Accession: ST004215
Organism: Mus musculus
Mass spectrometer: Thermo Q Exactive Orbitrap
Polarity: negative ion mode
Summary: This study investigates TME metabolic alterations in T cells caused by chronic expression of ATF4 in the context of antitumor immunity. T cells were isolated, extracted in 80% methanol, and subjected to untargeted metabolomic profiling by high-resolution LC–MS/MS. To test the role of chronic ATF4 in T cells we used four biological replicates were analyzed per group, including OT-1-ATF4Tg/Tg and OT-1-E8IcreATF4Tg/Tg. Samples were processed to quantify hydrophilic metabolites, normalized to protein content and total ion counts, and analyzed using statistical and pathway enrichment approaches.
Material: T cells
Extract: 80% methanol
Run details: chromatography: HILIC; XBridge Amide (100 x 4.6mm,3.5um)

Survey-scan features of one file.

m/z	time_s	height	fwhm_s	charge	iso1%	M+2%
120.9937	452	2.5e4	15	-	-	-
214.0486	452	2.4e4	7	-	-	-
263.1167	452	2.4e4	15	-	-	-
142.0410	452	2.4e4	8	-	-	-
176.0565	453	9.7e4	9	-	-	-
99.0086	455	7.8e4	20	-	-	-
104.0433	455	4.6e4	71	-	-	-
297.2437	455	4.4e4	27	-	-	-
110.0359	455	3.6e4	27	-	-	-
228.0642	458	1.2e5	37	-	-	-
76.0123	458	4.8e4	36	-	-	-
204.0198	458	4.4e4	22	-	-	-
149.0648	458	3.9e4	29	-	-	-
152.0434	458	3.2e4	34	-	-	-
173.0263	460	9.7e4	7	-	-	-
147.0451	460	8.1e4	170	-	-	-
217.0828	460	7.1e4	10	-	-	-
130.0693	460	5.9e4	49	-	-	-
110.9854	460	5.7e4	37	-	-	-
254.9675	460	5.5e4	29	-	-	-
121.0250	460	4.9e4	24	-	-	-
116.0772	460	4.2e4	14	-	-	-
172.9857	460	3.5e4	7	-	-	-
201.1131	462	3.8e5	7	-	-	-
89.0024	462	3.0e5	12	-	-	-
118.9695	462	1.6e5	138	-	-	-
144.0302	462	1.6e5	22	-	-	-
78.9861	462	3.6e4	10	-	-	-
126.0196	464	9.7e4	15	-	-	-
199.0612	464	5.7e4	14	-	-	-
126.0042	464	5.1e4	20	-	-	-
199.0974	464	3.8e4	25	-	-	-
141.0668	464	3.7e4	61	-	-	-
196.0381	464	2.3e4	15	-	-	-
211.0012	465	4.5e5	7	-	-	-
128.0298	465	4.3e5	8	-	-	-
127.8823	465	3.6e5	15	-	-	-
130.2430	465	3.1e5	15	-	-	-
129.9307	465	2.3e5	12	-	-	-
116.0754	465	1.0e5	88	-	-	-
